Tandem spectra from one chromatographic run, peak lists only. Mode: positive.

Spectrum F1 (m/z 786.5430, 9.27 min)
MAJOR (15-100%): 783.541 783.878 784.211 784.545 784.880 786.541. MINOR (0-15%): 117.096 175.137.

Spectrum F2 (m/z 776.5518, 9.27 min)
MAJOR (15-100%): 87.049 99.084 108.090 115.081 117.096 157.128 175.137 186.128 233.179 313.201 380.248 389.253 409.270 438.294 447.295 467.313 467.814 496.334 496.829 505.334 525.352 554.375 554.875 563.380 583.398 621.419 679.463 737.504.

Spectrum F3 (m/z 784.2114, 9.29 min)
MAJOR (15-100%): 409.270 438.291 467.310 496.331 525.354 784.214. MINOR (0-15%): 117.096 175.137 186.129 233.179 380.249 389.253 409.772 438.793 447.296 467.813 496.834 505.337 525.854 554.373 554.876 563.379 583.395 612.417 621.420 679.463 737.503 738.507.

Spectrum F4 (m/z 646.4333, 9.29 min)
MAJOR (15-100%): 646.428. MINOR (0-15%): 99.088 115.080 133.091 157.128 158.129 175.138 177.122 233.181 353.240 371.248 409.268 410.256 438.293 467.312 467.813 468.302 505.335 525.357 554.868 563.377 583.899 612.415 613.408 623.415 623.929 624.426 641.429.

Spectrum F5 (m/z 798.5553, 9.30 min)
MAJOR (15-100%): 795.545 798.553. MINOR (0-15%): 117.095 175.137 233.177 373.241 389.258 402.261 409.272 431.284 438.289 438.791 447.297 460.304 467.313 489.323 496.333 505.336 518.352 525.354 547.365 554.369 563.378 679.465 723.490 737.506 781.532 796.549.

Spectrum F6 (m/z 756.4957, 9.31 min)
MAJOR (15-100%): 87.049 756.496. MINOR (0-15%): 81.038 99.086 117.096 118.097 145.091 175.139 200.125 203.132 229.146 233.175 261.170 359.212 399.240 417.248 447.293 475.291 533.334 563.374 647.396 679.465 733.493 734.001 734.499 736.501 753.509 754.522.

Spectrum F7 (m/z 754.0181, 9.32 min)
MAJOR (15-100%): 87.049 117.095 175.136 203.131 261.174 733.996. MINOR (0-15%): 81.036 88.054 145.090 157.129 200.125 204.132 229.146 233.179 313.200 341.190 380.247 417.249 418.258 467.307 475.288 710.735 710.982 733.498 736.507 751.494 751.822.

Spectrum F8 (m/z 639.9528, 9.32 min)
MAJOR (15-100%): 87.049 99.086 157.127 175.137 184.895 388.253 389.253 395.259 409.270 430.846 438.294 447.290 467.314 467.808 476.301 496.841 505.339 525.358 533.350 540.359 563.383 579.377 583.397 617.913 621.420 636.936 637.190 637.435.

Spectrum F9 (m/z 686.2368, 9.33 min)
MAJOR (15-100%): 115.080 117.095 133.091 157.125 233.176 402.260 409.267 424.274 429.280 431.280 438.290 444.781 446.282 447.295 467.310 467.814 489.328 496.326 505.333 518.344 525.350 547.370 554.874 570.373 599.385 679.463 683.447 684.449.

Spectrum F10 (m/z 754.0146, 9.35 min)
MAJOR (15-100%): 87.049 115.079 117.095 175.135 203.132 261.171. MINOR (0-15%): 88.053 101.101 145.092 157.128 186.127 229.143 233.177 417.250 429.290 457.284 563.382 591.379 699.463 707.445 710.480 710.724 711.475 733.497 734.002 736.003 737.505 751.500.

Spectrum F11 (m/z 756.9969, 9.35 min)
MAJOR (15-100%): 87.049 756.997. MINOR (0-15%): 81.038 88.051 99.086 115.079 117.095 145.089 175.134 186.129 203.130 204.134 261.172 341.197 417.246 475.285 505.322 525.361 533.350 650.431 733.493 733.996 736.987 753.480 754.006 754.525.

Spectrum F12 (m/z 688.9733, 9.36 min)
MAJOR (15-100%): 117.095 438.291 688.967. MINOR (0-15%): 99.087 115.079 157.126 175.138 233.180 377.221 389.245 402.262 409.266 431.283 447.294 460.305 467.314 496.329 505.332 519.337 525.353 525.858 554.378 598.389 612.417 621.419 653.409 657.427 686.455.

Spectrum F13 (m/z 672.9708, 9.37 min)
MAJOR (15-100%): 87.049 115.079 117.094 157.126 158.132 175.137 233.178 371.244 403.253 409.269 429.279 447.293 496.328 511.336 518.345 525.354 525.854 548.356 554.370 554.881 563.380 621.421 652.449 669.432 669.936 670.433 670.951 671.449.

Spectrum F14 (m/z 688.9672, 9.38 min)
MAJOR (15-100%): 117.094 157.128 396.251 496.330 525.354 554.367 679.464 688.965. MINOR (0-15%): 99.085 133.090 175.137 186.129 233.178 438.295 438.792 447.296 454.282 483.305 483.810 489.324 497.321 518.347 563.382 570.370 576.387 583.392 612.414 621.419.

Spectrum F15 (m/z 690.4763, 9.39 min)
MAJOR (15-100%): 688.467 688.715 688.965 690.471. MINOR (0-15%): 117.094 133.091 157.125 175.136 331.210 354.074 389.252 396.241 432.275 438.293 447.296 460.294 467.312 482.311 496.830 518.342 525.856 554.374 563.373 598.399 612.413 657.427 679.458 688.226.

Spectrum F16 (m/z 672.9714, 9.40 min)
MAJOR (15-100%): 87.049 99.086 117.097 157.127 175.138 233.178 380.244 409.271 438.295 447.300 453.797 460.302 461.290 467.316 489.318 490.317 497.316 525.347 526.353 548.347 577.373 605.405 652.441 652.956 669.429 669.931 670.445 670.953.

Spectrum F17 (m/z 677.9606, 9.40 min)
MAJOR (15-100%): 675.448 675.949 676.451 677.957. MINOR (0-15%): 99.084 117.093 133.091 175.137 233.177 380.249 389.254 409.272 417.264 424.272 431.288 438.292 489.328 496.331 505.328 518.343 519.341 525.355 525.859 554.372 554.879 555.372 583.393 652.443.

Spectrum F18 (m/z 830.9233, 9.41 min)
MAJOR (15-100%): 99.086 117.095 157.109 157.126 175.138 186.130 215.149 233.178 291.222 395.254 424.275 438.290 447.289 453.295 467.813 482.316 496.336 505.343 511.334 525.352 540.362 569.381 583.399 627.414 651.428 679.457 709.465 737.505.

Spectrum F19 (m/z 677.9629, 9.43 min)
MAJOR (15-100%): 675.450 675.952 676.453 677.961. MINOR (0-15%): 81.036 117.096 175.137 233.177 371.241 381.239 409.269 410.255 432.273 438.290 447.290 467.307 496.329 504.328 505.330 525.349 548.355 554.369 562.370 563.380 583.403 612.416 621.418 652.446.

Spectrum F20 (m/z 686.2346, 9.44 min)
MAJOR (15-100%): 87.051 117.095 157.128 175.138 233.179 380.249 389.245 402.258 409.274 419.263 421.238 424.268 438.290 446.286 447.293 448.301 465.310 467.310 496.331 496.833 505.332 512.330 525.349 570.369 666.456 679.465 680.462 683.444.

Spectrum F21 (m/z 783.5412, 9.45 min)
MAJOR (15-100%): 409.267 438.290 467.313 496.332 525.353 783.541. MINOR (0-15%): 87.049 117.095 157.108 157.127 175.137 186.128 380.248 389.254 438.793 447.295 467.811 496.833 505.336 525.853 554.372 554.876 563.378 583.392 621.421 679.461 737.502 738.504.

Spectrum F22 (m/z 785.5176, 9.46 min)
MAJOR (15-100%): 783.541 783.876 785.517. MINOR (0-15%): 87.049 117.096 186.128 351.228 380.247 389.251 409.270 409.771 438.289 438.791 447.294 467.310 467.814 496.331 496.833 525.352 525.852 554.373 554.872 583.395 583.895 612.418 621.423 679.460 737.504.

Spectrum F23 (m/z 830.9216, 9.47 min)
MAJOR (15-100%): 99.085 115.079 117.095 157.126 175.135 186.129 233.179 361.224 395.252 409.270 419.262 447.294 453.295 477.306 482.315 505.337 511.341 518.344 525.347 540.363 563.379 569.379 598.396 679.464 709.485 737.500 783.878 795.544.

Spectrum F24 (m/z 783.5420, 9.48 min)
MAJOR (15-100%): 117.096 409.267 438.291 447.294 467.311 496.334 525.352 554.376 679.462 737.506 783.542. MINOR (0-15%): 87.049 99.086 175.137 186.129 233.179 380.248 389.255 409.771 438.794 467.813 496.832 505.336 525.856 554.877 563.379 583.394 621.420.

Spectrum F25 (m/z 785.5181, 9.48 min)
MAJOR (15-100%): 783.542 783.877 785.517. MINOR (0-15%): 87.050 117.096 380.248 389.253 409.268 409.772 438.289 438.792 447.296 467.313 467.814 496.332 496.834 505.335 525.354 525.856 554.376 554.877 583.394 583.898 612.422 621.419 679.464 737.504 783.783.

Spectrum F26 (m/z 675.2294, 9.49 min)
MAJOR (15-100%): 115.079 117.095 157.126 175.135 351.228 380.252 389.257 402.262 409.272 409.769 432.273 438.288 439.287 447.296 460.305 461.294 467.313 489.326 490.315 496.329 505.338 525.353 525.856 526.345 554.365 554.871 583.891 612.413.

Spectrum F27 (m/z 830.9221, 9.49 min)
MAJOR (15-100%): 99.084 108.091 117.096 157.126 175.136 215.147 233.175 313.199 380.248 395.255 419.266 453.295 467.310 482.317 496.335 511.332 525.356 535.346 540.362 554.373 563.382 569.377 656.440 679.460 709.473 795.554 796.544 825.558.

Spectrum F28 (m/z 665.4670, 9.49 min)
MAJOR (15-100%): 87.050 99.087 115.083 117.095 133.089 157.127 175.135 177.118 226.953 380.251 431.284 438.795 446.288 447.291 460.309 467.314 496.826 497.334 554.372 583.388 591.384 662.453 662.703 662.954 663.198 663.452 663.694 663.953.

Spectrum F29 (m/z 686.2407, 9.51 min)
MAJOR (15-100%): 87.051 117.093 157.127 175.138 363.199 371.243 380.253 389.250 396.244 409.266 438.289 438.789 447.293 467.313 483.310 512.323 525.354 525.851 554.375 563.374 583.900 612.418 621.428 653.408 666.454 666.707 667.457 679.460.

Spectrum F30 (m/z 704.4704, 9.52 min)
MAJOR (15-100%): 157.127 704.474. MINOR (0-15%): 87.049 99.086 108.090 115.083 117.094 158.126 175.136 226.956 233.176 295.195 371.241 389.253 438.291 447.290 487.333 525.353 525.850 545.369 621.419 681.466 681.969 688.463 688.717 688.969 689.208 701.476.

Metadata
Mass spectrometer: impact
Method: LC-MS C18 positive ESI, maXis Impact
Run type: blank
